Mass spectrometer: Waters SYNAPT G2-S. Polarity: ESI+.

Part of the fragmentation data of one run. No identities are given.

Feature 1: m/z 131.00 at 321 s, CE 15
78.98;9414
86.98;4412
97.00;4412
101.72;4412
104.99;10000
106.04;8145
114.99;4412
131.00;9707

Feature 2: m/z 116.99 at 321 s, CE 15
78.98;10000

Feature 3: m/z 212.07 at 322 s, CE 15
54.70;6831
56.85;5977
57.12;6470
94.55;8496
95.56;5859
97.85;7319
108.90;5977
116.97;6343
133.67;10000
137.17;9395
152.09;6343
166.15;6831
196.67;7563
198.73;7197

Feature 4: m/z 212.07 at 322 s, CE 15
60.52;3281
78.98;4497
80.97;5464
92.04;4531
111.08;3906
119.70;6406
130.71;10000
138.86;5464
138.94;8589
151.04;3435
158.05;6714
163.51;5464
176.06;5156
191.14;7031

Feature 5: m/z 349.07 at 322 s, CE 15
122.95;7720
133.79;2030
138.94;2798
150.21;4221
160.90;2111
164.95;2849
164.95;2598
190.96;4248
197.02;3376
201.98;2242
218.99;10000
258.85;2559
261.03;6924
318.65;2217

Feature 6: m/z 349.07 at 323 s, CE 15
78.05;4939
122.95;8550
136.96;4314
138.94;10000
139.16;3337
140.95;4197
162.97;6401
190.96;3630
191.96;3018
194.96;2607
200.98;8340
218.99;6753
261.03;2996
261.04;2676

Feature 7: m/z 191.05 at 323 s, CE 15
78.98;6968
79.56;5962
82.80;10000
94.81;5522
106.95;5522
115.01;6553
120.34;4932
123.08;4932
126.56;5742
131.00;5669
133.99;4856
169.66;4785
182.19;5298
185.67;6772

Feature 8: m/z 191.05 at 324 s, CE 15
68.92;840
70.06;10000
78.98;2200
103.01;760
111.29;1639
115.01;1160
115.87;1639
133.02;920
134.02;1000
138.09;800
140.92;1000
149.01;1793
164.10;1960
177.27;800

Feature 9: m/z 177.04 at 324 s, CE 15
72.24;2490
78.98;3074
83.50;2688
99.52;3044
107.02;4268
115.85;2411
116.99;3755
129.02;2451
131.00;2688
131.84;3003
135.00;3794
141.48;2411
159.03;10000
160.04;2524

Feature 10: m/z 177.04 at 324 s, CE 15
62.99;1976
78.98;10000
87.02;2695
102.00;2275
103.01;2571
104.99;3174
112.99;1677
116.99;5371
129.03;2515
130.03;1797
131.00;2629
135.00;7124
159.03;2036
171.22;1917

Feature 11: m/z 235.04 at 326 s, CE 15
71.40;3577
81.22;4607
84.27;4473
107.35;5093
113.95;5332
118.13;5938
130.87;4424
138.94;10000
156.95;4607
188.82;4424
212.62;3999
216.27;4424
235.04;5459
235.04;6294

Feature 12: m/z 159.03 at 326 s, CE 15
62.99;6138
75.02;2615
85.00;5225
87.02;2842
87.39;3052
92.47;4431
95.05;5566
101.00;3149
111.01;4666
114.00;4546
116.99;4761
136.09;6816
143.85;2588
159.03;10000

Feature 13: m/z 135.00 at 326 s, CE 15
63.16;6362
78.98;10000
79.39;2910
93.04;3818
95.05;4727

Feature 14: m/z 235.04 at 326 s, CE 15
106.05;1964
135.00;1666
138.94;9287
139.22;2500
139.94;2678
156.94;1428
159.03;1904
164.95;2262
172.04;1964
180.98;1904
197.06;2322
202.07;3511
217.03;2024
235.04;10000

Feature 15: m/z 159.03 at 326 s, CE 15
62.98;3643
85.00;4602
87.02;3835
97.00;2205
103.01;8428
112.99;6494
115.01;5654
116.99;10000
129.02;6040
131.00;2781
142.90;2109
144.01;2683
149.90;2205
159.03;3196

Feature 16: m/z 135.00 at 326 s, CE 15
62.99;7852
98.00;7881
109.07;10000
135.00;7881

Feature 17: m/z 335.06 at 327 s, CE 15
122.95;3032
131.00;1648
138.94;10000
140.95;1534
156.95;4146
159.03;2539
162.97;3867
164.95;2744
190.96;1866
200.98;2744
202.96;1738
218.99;7363
261.03;7310
262.04;2063

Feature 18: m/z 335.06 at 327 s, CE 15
138.94;10000
140.94;1052
156.95;1948
159.03;3196
162.97;1936
164.95;2825
188.98;1040
190.96;2842
194.96;1510
200.98;2466
218.99;8071
220.97;1364
261.03;7803
262.03;1255

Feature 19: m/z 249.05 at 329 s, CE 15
55.05;6143
55.25;5430
65.64;10000
90.26;5356
122.24;4641
138.00;7642
138.94;4929
152.38;5430
155.73;6001
164.39;4500
174.11;3999
182.93;4641
211.58;4429
232.13;4070

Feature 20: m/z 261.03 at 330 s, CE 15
78.98;3577
122.95;3333
146.94;10000
156.46;5610
156.95;9185
190.97;3171
198.16;8457
218.99;3171
221.00;3821
226.42;3901
227.06;4390
231.16;3984
237.60;4146
246.49;3740

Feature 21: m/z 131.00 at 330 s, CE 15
58.94;10000
78.98;5801
92.95;4146
114.08;4399

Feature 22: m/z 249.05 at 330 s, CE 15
55.78;7778
62.27;3284
84.04;3333
96.46;5776
97.07;10000
124.08;5952
138.94;3777
149.01;3110
186.02;4221
194.96;3333
212.03;3333
221.90;8887
232.04;5557
249.05;3333

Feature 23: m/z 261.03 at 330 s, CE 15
78.98;2739
79.05;4644
85.07;2976
101.09;3452
106.93;5000
111.08;3333
121.05;5479
122.94;4524
124.94;5239
138.94;7617
146.94;3809
151.08;3809
162.97;10000
210.10;3096

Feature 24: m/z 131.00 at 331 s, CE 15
51.45;2883
62.99;3655
77.05;8462
78.98;7114
86.98;4231
92.04;3076
115.10;6348
122.79;3076
126.54;10000

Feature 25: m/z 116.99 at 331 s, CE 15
75.87;9810
78.98;10000

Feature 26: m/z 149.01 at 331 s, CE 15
56.73;9443
63.36;7378
69.23;7222
76.17;6943
84.98;10000
86.23;7778
91.10;6943
91.14;6528
92.83;8472
96.68;5972
103.14;9443
104.35;5972
128.14;6665
140.79;6943

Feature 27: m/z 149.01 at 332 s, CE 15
50.40;8633
57.31;5127
59.18;10000
62.98;5396
71.96;7769
87.52;7251
97.77;4316
118.87;9448
133.07;5127

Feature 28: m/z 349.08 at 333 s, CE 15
57.08;4009
60.77;4414
79.05;4697
81.95;3401
101.36;3806
138.94;10000
156.95;4739
162.97;4211
176.96;3643
190.96;4656
218.99;6172
218.99;5449
261.03;3821
261.04;3945

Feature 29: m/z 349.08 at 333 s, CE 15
79.05;1641
104.94;1418
122.94;3303
138.94;4146
149.83;3789
162.97;1619
164.95;2549
176.99;2084
188.99;1973
190.96;3901
200.98;2830
218.99;7285
261.03;10000
320.14;1595

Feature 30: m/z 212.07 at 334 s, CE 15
55.82;4321
61.29;5918
68.32;4880
70.55;5840
71.45;10000
78.98;5679
81.73;3994
159.03;6558
160.56;4160
169.32;5840
170.28;5757
171.66;7520
196.03;4722
209.33;5757

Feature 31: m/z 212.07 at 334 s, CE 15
78.98;6426
109.66;2034
126.09;2289
140.96;2289
141.94;1949
144.14;4407
157.43;10000
161.04;2881
171.95;2289
176.05;2025
183.00;2034
201.02;3137
208.98;2627
212.16;5000

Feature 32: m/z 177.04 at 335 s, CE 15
56.22;2798
75.39;4197
78.98;3699
94.27;2932
97.00;2751
104.33;3022
105.25;2751
113.00;3384
119.09;2798
129.03;2661
131.00;10000
134.47;2842
159.03;3669
159.03;7061

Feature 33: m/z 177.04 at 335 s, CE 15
78.98;10000
79.05;1519
80.98;1779
96.01;1692
97.00;1605
102.00;1337
103.01;3320
104.01;1301
111.01;1345
116.99;6226
117.99;2299
131.00;1707
134.00;1345
135.00;3081

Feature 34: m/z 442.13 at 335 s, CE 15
66.30;3770
119.84;3518
130.68;3718
152.58;4070
159.03;10000
166.46;5024
189.51;5225
231.94;4021
242.29;4373
309.25;4070
315.76;3618
324.05;3718
421.10;5630
421.89;4321

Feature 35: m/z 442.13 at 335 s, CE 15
71.86;2324
125.69;4216
159.03;10000
220.77;3352
246.92;2271
305.35;2756
309.60;3730
318.62;3999
319.33;2000
331.35;1946
374.40;2108
380.77;2487
404.17;2542
425.54;1946

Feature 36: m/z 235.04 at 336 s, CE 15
51.72;2196
65.63;2196
69.52;2230
90.14;2466
95.81;2297
114.42;2162
129.23;2095
138.94;7881
171.70;2568
174.04;2365
200.99;2871
201.55;2028
213.55;2332
235.04;10000

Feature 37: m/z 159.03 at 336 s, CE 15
54.64;3494
70.06;7090
78.98;10000
89.00;4458
89.68;6265
92.99;5059
97.96;3252
101.00;6143
103.01;5059
116.99;3118
117.99;3472
129.02;4192
157.02;4338
159.03;7593

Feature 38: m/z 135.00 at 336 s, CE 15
78.98;2878
124.04;2700
135.00;10000

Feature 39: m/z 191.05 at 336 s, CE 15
66.65;1595
86.98;10000
87.02;1595
87.09;2021
92.99;5957
99.02;5957
103.01;8403
103.19;3086
109.07;2085
116.99;2788
116.99;5879
134.02;1809
151.10;7129
191.11;3936

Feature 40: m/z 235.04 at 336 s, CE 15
96.99;1395
105.65;930
120.93;1209
122.95;1675
125.08;2047
138.94;4490
138.94;6787
139.94;2418
156.95;3350
157.95;2418
159.03;1953
199.02;1534
202.07;1768
235.04;10000

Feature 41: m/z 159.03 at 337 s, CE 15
62.99;4529
85.00;4622
87.00;4622
87.02;2068
111.02;4150
113.00;4434
115.01;1882
116.99;10000
117.99;2167
129.02;4812
129.03;3491
131.00;4434
141.02;7358
159.03;1887

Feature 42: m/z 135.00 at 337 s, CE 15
59.92;7427
78.98;10000
95.05;7144
97.70;6572
105.99;6572
121.07;6001
130.89;4285

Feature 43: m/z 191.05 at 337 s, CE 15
78.98;5381
92.42;2952
94.18;3765
102.91;6724
103.01;5737
116.99;3936
129.02;4753
131.03;2952
133.02;10000
151.07;3442
159.03;2788
173.16;4724

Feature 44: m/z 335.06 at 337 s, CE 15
122.95;3345
138.94;10000
139.94;2590
140.95;1738
146.94;1576
156.95;3069
159.03;2344
162.97;2035
164.95;3369
190.96;1562
194.96;2120
200.98;3352
218.99;6978
261.03;7593

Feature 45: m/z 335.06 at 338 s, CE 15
122.95;3127
138.94;10000
146.94;946
156.95;3262
159.03;1069
162.97;2104
164.95;1929
176.95;1082
190.96;1346
194.96;984
200.98;2012
202.96;944
218.99;5791
261.03;5259

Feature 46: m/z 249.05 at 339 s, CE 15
62.16;6289
74.76;7915
75.81;7314
82.08;8145
82.99;8247
85.27;9653
101.04;7524
115.89;6904
148.02;9072
151.13;6699
162.11;5977
242.40;10000
247.19;6182
249.05;6699

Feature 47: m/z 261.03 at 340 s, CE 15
68.53;6025
79.05;7949
92.96;4614
106.08;5771
122.95;4629
138.94;8203
139.07;4231
146.94;6284
148.94;4614
150.95;4614
164.95;8203
190.96;8462
202.90;8462
218.99;10000

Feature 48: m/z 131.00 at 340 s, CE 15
80.56;10000
86.09;2642
107.01;4526

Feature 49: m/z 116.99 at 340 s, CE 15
69.62;10000
96.68;3958
116.99;3333

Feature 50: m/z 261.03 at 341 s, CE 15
78.98;5928
122.94;4722
123.94;3694
139.94;2407
145.96;3147
146.98;3611
156.95;7686
162.97;10000
164.95;5186
176.95;2407
189.98;2686
190.03;3416
215.06;2964
261.16;2407

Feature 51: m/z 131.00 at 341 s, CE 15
62.99;6245
91.05;10000

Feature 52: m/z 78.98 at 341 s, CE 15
74.60;10000

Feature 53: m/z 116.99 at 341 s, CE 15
54.40;10000

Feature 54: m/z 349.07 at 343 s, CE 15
86.77;1903
90.67;1681
128.79;1726
138.94;10000
140.95;2654
156.95;3628
176.99;2301
182.72;3274
195.26;2146
200.98;2583
218.99;5571
228.22;1925
261.03;5337
317.59;1770

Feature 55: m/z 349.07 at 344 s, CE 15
137.63;2058
138.94;8887
141.95;2384
148.96;1982
156.95;2058
162.97;3713
164.95;2520
178.96;1982
190.97;2754
200.98;3225
203.00;2183
218.99;10000
219.44;2008
261.04;3564

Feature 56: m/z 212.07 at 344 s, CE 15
58.81;6421
64.14;5869
64.20;7983
84.46;4954
84.63;5415
124.17;7246
125.21;7524
130.38;5503
139.54;5044
153.83;5962
159.03;4954
169.83;5962
177.06;7007
202.95;10000

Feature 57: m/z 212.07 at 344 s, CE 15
88.03;4143
113.94;3713
119.41;5430
122.94;10000
135.00;6001
138.94;6143
159.05;3999
160.47;5859
175.69;4714
176.06;4570
183.67;6431
198.78;3713
206.00;4714
212.16;5142

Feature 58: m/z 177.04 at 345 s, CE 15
52.21;2798
72.68;2090
78.61;2015
78.98;10000
81.75;2722
83.37;3171
105.06;2015
105.92;3657
112.99;2947
116.99;4866
117.33;2277
117.99;2468
159.03;3879
164.93;2500

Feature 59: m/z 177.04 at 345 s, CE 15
62.98;2944
78.98;6411
81.06;2883
104.99;3562
113.00;4968
115.01;2401
116.54;3005
116.99;9448
123.00;3367
131.00;4165
136.00;2822
149.01;2883
158.44;3682
159.03;10000

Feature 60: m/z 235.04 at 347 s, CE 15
77.03;784
78.98;771
89.00;784
130.03;1003
138.94;10000
141.95;1191
156.95;1450
161.03;1035
162.92;941
164.95;909
190.96;784
194.96;784
218.13;784
235.04;8623
